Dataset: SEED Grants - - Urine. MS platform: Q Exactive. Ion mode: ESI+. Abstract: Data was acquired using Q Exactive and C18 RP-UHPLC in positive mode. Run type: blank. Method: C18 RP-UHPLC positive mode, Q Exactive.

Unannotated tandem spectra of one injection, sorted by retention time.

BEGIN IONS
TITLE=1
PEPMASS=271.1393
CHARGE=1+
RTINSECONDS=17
55.055 25
61.040 129
70.065 49
81.070 31
83.085 34
86.060 25
86.096 36
87.044 26
100.113 26
114.066 31
125.096 27
130.050 48
150.936 33
167.073 54
168.946 153
182.096 476
210.968 54
211.108 999
END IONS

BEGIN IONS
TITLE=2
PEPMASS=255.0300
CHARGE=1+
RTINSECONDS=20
56.965 28
74.931 43
81.034 44
83.022 76
98.986 257
116.997 291
127.039 32
134.963 108
135.008 276
152.974 662
159.019 438
170.984 426
177.029 999
184.965 27
188.070 26
194.996 411
195.040 85
213.006 162
END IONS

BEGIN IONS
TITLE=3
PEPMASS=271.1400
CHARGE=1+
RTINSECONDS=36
61.040 66
70.065 103
86.060 33
86.096 39
90.091 36
95.086 35
97.101 29
114.066 34
130.049 31
139.880 27
163.967 27
167.072 48
168.946 51
171.116 28
182.096 615
211.108 999
212.111 46
245.752 27
END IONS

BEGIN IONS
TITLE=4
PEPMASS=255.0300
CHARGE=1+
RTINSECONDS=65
61.040 28
74.931 28
81.034 27
83.022 122
98.986 278
116.997 307
127.039 28
134.963 135
135.008 285
152.974 661
153.018 29
159.019 441
170.984 451
177.029 999
194.995 433
195.040 88
213.006 198
END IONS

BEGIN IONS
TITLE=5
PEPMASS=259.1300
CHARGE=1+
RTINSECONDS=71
61.040 999
93.070 92
96.068 60
127.137 63
135.080 75
142.842 61
153.091 76
156.967 102
181.022 209
181.051 109
181.086 95
188.118 67
198.995 72
216.029 65
216.114 82
217.007 120
240.174 73
259.133 75
END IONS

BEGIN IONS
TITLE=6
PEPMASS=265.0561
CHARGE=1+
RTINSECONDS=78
61.040 38
84.044 24
84.960 133
98.986 67
101.986 41
102.970 41
116.997 68
119.997 21
130.050 91
135.007 74
144.992 342
151.075 26
163.002 999
177.029 22
177.967 41
181.013 147
205.024 139
210.004 20
END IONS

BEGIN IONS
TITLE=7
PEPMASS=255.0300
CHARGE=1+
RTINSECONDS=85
61.040 35
74.931 43
81.034 41
83.022 103
98.986 281
116.997 323
134.963 115
135.008 289
152.974 668
159.019 490
170.984 452
177.029 999
194.995 425
195.039 89
213.006 217
END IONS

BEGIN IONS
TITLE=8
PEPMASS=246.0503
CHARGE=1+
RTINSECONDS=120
61.040 26
84.960 231
91.054 50
98.986 80
101.986 61
102.970 48
116.997 99
119.997 37
120.081 21
120.981 23
129.066 37
135.008 97
144.992 309
163.002 999
181.013 123
186.018 22
205.024 55
END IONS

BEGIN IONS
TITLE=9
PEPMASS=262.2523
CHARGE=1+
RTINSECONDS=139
89.964 83
116.975 20
131.985 83
132.969 143
139.087 60
149.996 187
150.980 38
159.118 19
160.964 120
167.082 18
174.991 161
175.975 72
178.159 184
178.974 162
193.002 214
262.253 999
END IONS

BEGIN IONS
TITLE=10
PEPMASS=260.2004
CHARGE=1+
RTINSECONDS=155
56.996 40
69.949 39
81.034 45
96.068 61
120.081 99
129.031 49
144.947 51
155.951 54
188.118 60
192.005 53
216.114 109
224.952 51
260.201 999
END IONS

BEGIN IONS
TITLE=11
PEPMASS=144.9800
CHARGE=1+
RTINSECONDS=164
62.929 178
98.096 87
103.955 101
121.966 999
144.982 70
END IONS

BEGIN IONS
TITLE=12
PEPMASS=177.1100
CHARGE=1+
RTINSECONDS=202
135.092 23
136.048 999
136.087 31
177.114 228
END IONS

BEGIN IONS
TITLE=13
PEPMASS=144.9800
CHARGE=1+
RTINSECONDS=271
62.929 193
103.956 109
121.966 999
144.982 71
END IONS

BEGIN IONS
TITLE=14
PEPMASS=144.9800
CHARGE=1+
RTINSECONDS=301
62.929 190
103.955 105
121.966 999
144.982 76
END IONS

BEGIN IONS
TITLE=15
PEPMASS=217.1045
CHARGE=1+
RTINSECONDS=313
80.948 632
90.977 97
163.086 54
193.999 317
217.105 999
END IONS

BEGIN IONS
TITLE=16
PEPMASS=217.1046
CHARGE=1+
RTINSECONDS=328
80.948 707
90.976 99
193.999 364
217.105 999
END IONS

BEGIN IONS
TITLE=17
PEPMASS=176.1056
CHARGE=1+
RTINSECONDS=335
82.053 166
82.908 43
95.061 44
110.085 35
113.938 47
134.071 36
135.079 268
135.092 65
136.048 999
176.105 220
END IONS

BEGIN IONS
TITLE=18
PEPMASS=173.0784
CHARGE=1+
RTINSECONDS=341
172.041 54
172.206 47
173.079 999
173.107 260
END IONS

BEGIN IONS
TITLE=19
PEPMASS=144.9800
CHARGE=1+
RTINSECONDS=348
59.061 73
62.929 184
103.955 134
121.966 999
144.982 47
END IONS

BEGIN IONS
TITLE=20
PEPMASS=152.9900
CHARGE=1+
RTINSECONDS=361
78.999 49
79.996 40
88.004 999
89.002 696
90.000 32
97.009 287
98.007 193
100.014 198
101.011 136
111.020 170
112.018 144
115.964 236
116.972 36
117.959 149
133.974 127
135.970 83
138.980 73
140.975 53
END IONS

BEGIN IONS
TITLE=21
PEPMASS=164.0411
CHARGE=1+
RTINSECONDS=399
61.040 58
84.960 358
98.986 63
100.076 50
102.970 112
113.964 56
116.966 41
116.997 93
119.975 41
120.981 56
131.974 37
135.008 158
139.029 91
139.982 68
140.972 60
141.025 999
147.046 38
164.041 362
END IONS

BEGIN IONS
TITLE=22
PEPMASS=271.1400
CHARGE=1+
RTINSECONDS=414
61.040 146
69.070 47
70.065 40
86.060 43
86.096 41
95.085 55
114.067 43
125.096 42
150.936 146
167.072 71
168.946 367
182.097 556
210.920 56
210.968 123
211.108 999
212.112 51
248.802 42
248.900 41
END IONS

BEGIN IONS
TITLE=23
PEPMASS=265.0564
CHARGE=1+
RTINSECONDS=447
61.040 52
84.044 20
84.960 154
98.986 65
101.986 38
102.970 43
116.997 69
130.050 93
135.008 58
144.992 318
151.075 36
163.003 999
177.030 22
177.967 78
181.013 125
195.978 29
205.024 138
210.005 51
END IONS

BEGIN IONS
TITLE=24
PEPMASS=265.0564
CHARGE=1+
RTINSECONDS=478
61.040 46
84.960 168
91.054 21
98.986 66
101.986 41
102.970 36
116.997 73
119.997 28
130.050 104
135.008 65
144.992 334
151.075 24
163.003 999
177.029 20
177.967 64
181.013 117
205.024 134
210.005 38
END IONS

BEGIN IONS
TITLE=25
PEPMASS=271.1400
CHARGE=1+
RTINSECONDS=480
61.040 122
61.999 25
70.065 44
81.033 28
83.021 26
84.045 44
90.092 38
109.101 34
130.050 34
133.101 50
168.946 124
182.096 392
211.108 999
212.112 40
219.085 31
222.989 29
END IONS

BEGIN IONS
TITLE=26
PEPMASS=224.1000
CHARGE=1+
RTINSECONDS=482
61.040 210
81.034 46
84.960 183
90.948 86
111.044 86
113.964 86
114.066 329
135.008 107
144.992 142
155.975 256
156.983 67
163.003 619
177.956 130
177.968 90
178.098 999
181.012 59
193.084 105
200.973 144
END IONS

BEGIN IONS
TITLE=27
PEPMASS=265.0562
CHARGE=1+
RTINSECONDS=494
61.040 47
84.960 154
98.986 53
101.986 49
102.970 40
116.997 63
119.997 24
130.050 84
135.007 71
144.992 305
151.075 32
163.003 999
177.029 23
177.967 56
181.013 101
205.024 121
210.005 25
END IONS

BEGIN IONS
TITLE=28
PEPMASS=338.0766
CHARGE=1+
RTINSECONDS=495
61.040 97
97.932 62
192.032 115
210.044 516
233.809 74
236.024 457
254.033 999
278.044 326
292.969 79
296.053 119
END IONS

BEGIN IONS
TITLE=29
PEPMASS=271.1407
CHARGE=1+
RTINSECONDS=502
57.070 25
61.040 138
70.065 43
86.060 32
86.097 66
95.085 36
112.022 39
130.049 39
167.073 37
168.946 100
182.096 514
210.968 70
211.108 999
212.111 45
END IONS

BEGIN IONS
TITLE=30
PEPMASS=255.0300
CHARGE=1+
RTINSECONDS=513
74.931 48
81.034 42
83.022 95
98.986 294
116.997 337
127.039 33
134.963 124
135.008 278
152.974 656
153.018 36
159.019 479
170.984 493
177.029 999
194.995 390
195.040 88
213.006 150
END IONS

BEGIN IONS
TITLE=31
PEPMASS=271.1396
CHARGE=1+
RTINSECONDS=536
61.040 171
69.070 31
70.066 56
84.960 38
86.096 45
90.091 34
107.942 33
111.043 37
130.050 45
133.102 43
139.926 35
166.949 37
168.946 51
182.096 472
211.108 999
212.111 38
215.024 39
229.038 35
END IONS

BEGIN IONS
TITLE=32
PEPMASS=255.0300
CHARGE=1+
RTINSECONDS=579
74.931 36
81.034 30
83.022 111
98.986 231
116.997 311
127.039 47
134.963 100
135.008 277
152.974 665
159.019 473
170.984 408
177.029 999
188.071 35
194.919 35
194.995 414
195.040 90
213.006 185
END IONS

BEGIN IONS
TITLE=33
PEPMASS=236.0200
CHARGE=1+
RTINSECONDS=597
83.021 168
98.986 380
111.044 87
116.997 437
134.963 97
135.008 460
152.974 867
153.018 50
155.975 46
159.019 499
170.944 88
170.984 540
176.071 38
177.029 999
194.995 199
195.039 78
213.006 89
218.082 72
END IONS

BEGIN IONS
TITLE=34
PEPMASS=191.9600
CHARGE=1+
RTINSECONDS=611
90.903 45
107.930 21
108.914 33
117.070 33
126.924 24
128.107 27
132.925 40
132.969 67
141.025 34
145.101 47
146.060 133
150.936 366
150.980 40
151.050 44
168.946 999
169.020 22
186.957 36
191.961 43
END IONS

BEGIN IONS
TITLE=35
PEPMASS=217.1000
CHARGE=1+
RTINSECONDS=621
89.964 285
112.076 104
132.958 47
132.969 115
133.929 141
135.008 55
135.926 333
149.996 214
151.939 563
152.940 51
152.974 149
153.937 999
170.984 118
171.947 149
175.974 100
176.071 114
176.953 65
194.995 175
END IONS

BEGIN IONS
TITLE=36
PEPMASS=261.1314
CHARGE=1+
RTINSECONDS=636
89.867 28
120.080 105
132.969 29
136.047 35
149.996 32
160.965 39
178.975 29
193.002 41
216.112 38
226.919 30
261.130 999
END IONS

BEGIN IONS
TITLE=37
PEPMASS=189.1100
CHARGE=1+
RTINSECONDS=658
120.965 202
148.087 751
172.087 999
END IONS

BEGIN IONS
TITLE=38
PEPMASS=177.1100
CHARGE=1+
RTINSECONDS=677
109.916 21
114.092 27
119.049 26
125.999 23
135.078 33
135.091 27
135.864 24
136.048 999
136.087 91
139.867 27
177.113 274
END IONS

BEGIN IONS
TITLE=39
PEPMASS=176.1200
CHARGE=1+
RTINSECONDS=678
50.973 34
135.079 62
136.048 999
176.117 532
END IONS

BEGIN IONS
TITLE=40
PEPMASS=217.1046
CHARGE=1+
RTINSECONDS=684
80.948 484
90.977 200
193.998 72
217.104 999
END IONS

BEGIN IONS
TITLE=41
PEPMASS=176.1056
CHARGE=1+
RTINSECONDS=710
89.127 39
113.024 37
134.071 66
135.079 204
136.048 999
176.105 170
END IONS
